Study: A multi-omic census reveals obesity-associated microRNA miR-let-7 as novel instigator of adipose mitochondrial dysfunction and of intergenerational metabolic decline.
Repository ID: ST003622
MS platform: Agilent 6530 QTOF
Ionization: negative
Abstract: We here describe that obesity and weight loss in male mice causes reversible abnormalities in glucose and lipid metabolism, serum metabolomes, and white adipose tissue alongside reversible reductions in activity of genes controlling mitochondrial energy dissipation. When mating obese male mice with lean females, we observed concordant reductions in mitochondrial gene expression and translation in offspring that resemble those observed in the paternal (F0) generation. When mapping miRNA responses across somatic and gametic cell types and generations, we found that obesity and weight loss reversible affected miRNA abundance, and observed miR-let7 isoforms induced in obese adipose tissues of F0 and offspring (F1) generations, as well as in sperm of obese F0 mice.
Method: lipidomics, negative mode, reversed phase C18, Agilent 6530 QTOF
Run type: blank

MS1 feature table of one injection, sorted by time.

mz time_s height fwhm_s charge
180.976 457 1.3e3 27 -
202.988 457 1.0e3 10 -
613.009 458 1.3e3 5 -
226.983 458 1.1e3 19 -
180.980 458 1.0e3 7 -
159.113 458 1.1e3 12 -
337.237 459 1.1e3 3 -
1036.986 459 9.4e2 3 -
181.072 459 1.3e3 23 -
160.063 459 1.3e3 19 -
321.007 460 1.6e3 31 -
157.124 460 1.3e3 31 -
284.992 460 1.1e3 14 -
297.084 460 1.0e3 4 -
375.181 461 1.0e3 8 -
294.960 461 9.6e2 4 -
447.032 462 1.1e3 4 -
182.992 462 1.0e3 18 -
241.220 462 9.8e2 15 -
142.120 462 9.4e2 6 -
291.202 463 1.7e3 9 -
171.103 463 1.5e3 30 -
234.981 463 1.2e3 12 -
526.990 463 1.2e3 71 -
366.997 463 1.1e3 3 -
958.969 463 1.1e3 47 -
253.034 463 1.3e3 12 -
403.123 464 1.3e3 52 -
401.141 464 9.8e2 3 -
362.985 464 1.4e3 6 -
219.012 464 1.3e3 3 -
269.093 465 1.4e3 19 -
307.026 465 9.8e2 17 -
340.127 466 1.4e3 58 -
552.037 466 1.0e3 21 -
307.033 466 1.0e3 7 -
796.630 466 1.6e3 9 -
718.611 467 1.2e3 10 -
240.980 467 1.1e3 3 -
240.099 467 1.0e3 15 -
134.051 467 9.9e2 11 -
381.234 467 9.5e2 5 -
225.011 467 1.6e3 6 -
744.630 467 1.4e3 10 -
745.632 467 1.3e3 8 -
367.003 467 1.0e3 3 -
833.010 467 9.9e2 59 -
241.218 468 1.4e3 21 -
155.029 468 1.2e3 9 -
417.323 468 9.8e2 30 -
745.003 468 9.5e2 5 -
325.186 468 1.2e3 56 -
381.374 468 1.0e3 8 -
487.307 468 9.3e2 34 -
269.248 469 1.5e3 3 -
203.030 469 1.6e3 20 -
284.270 469 1.3e3 23 -
134.049 469 1.2e3 22 -
419.236 469 9.3e2 7 -
478.989 469 9.2e2 3 -
311.172 470 1.4e3 12 -
423.142 470 1.4e3 13 -
712.646 470 1.3e3 9 1
128.036 470 1.0e3 31 -
297.247 470 1.4e3 11 -
284.992 470 1.2e3 3 -
295.226 470 1.1e3 5 -
650.609 470 1.0e3 8 -
227.203 471 1.5e3 9 -
520.912 471 1.2e3 15 -
792.865 471 1.0e3 25 -
474.404 471 1.3e3 13 -
138.023 471 1.3e3 129 -
652.621 471 1.2e3 8 -
526.989 471 9.6e2 9 -
738.661 472 1.7e3 9 1
319.233 472 1.1e3 31 -
744.992 472 9.8e2 6 -
367.359 472 1.5e3 25 -
680.620 472 1.3e3 11 -
352.216 472 1.3e3 25 -
225.014 473 1.6e3 4 -
363.252 473 1.1e3 21 -
353.209 473 1.6e3 6 -
301.011 473 1.5e3 20 -
253.034 473 1.5e3 11 -
195.086 473 1.3e3 14 -
777.009 473 1.1e3 28 -
159.080 474 1.7e3 11 -
409.313 474 1.6e3 83 -
311.171 474 1.3e3 33 -
181.076 474 1.2e3 4 -
375.181 474 1.1e3 20 -
397.229 474 1.1e3 51 -
102.936 474 9.1e2 5 -
179.060 475 1.6e3 25 -
202.989 475 1.2e3 23 -
239.000 475 1.1e3 14 -
628.023 475 1.1e3 90 -
438.971 475 1.0e3 34 -
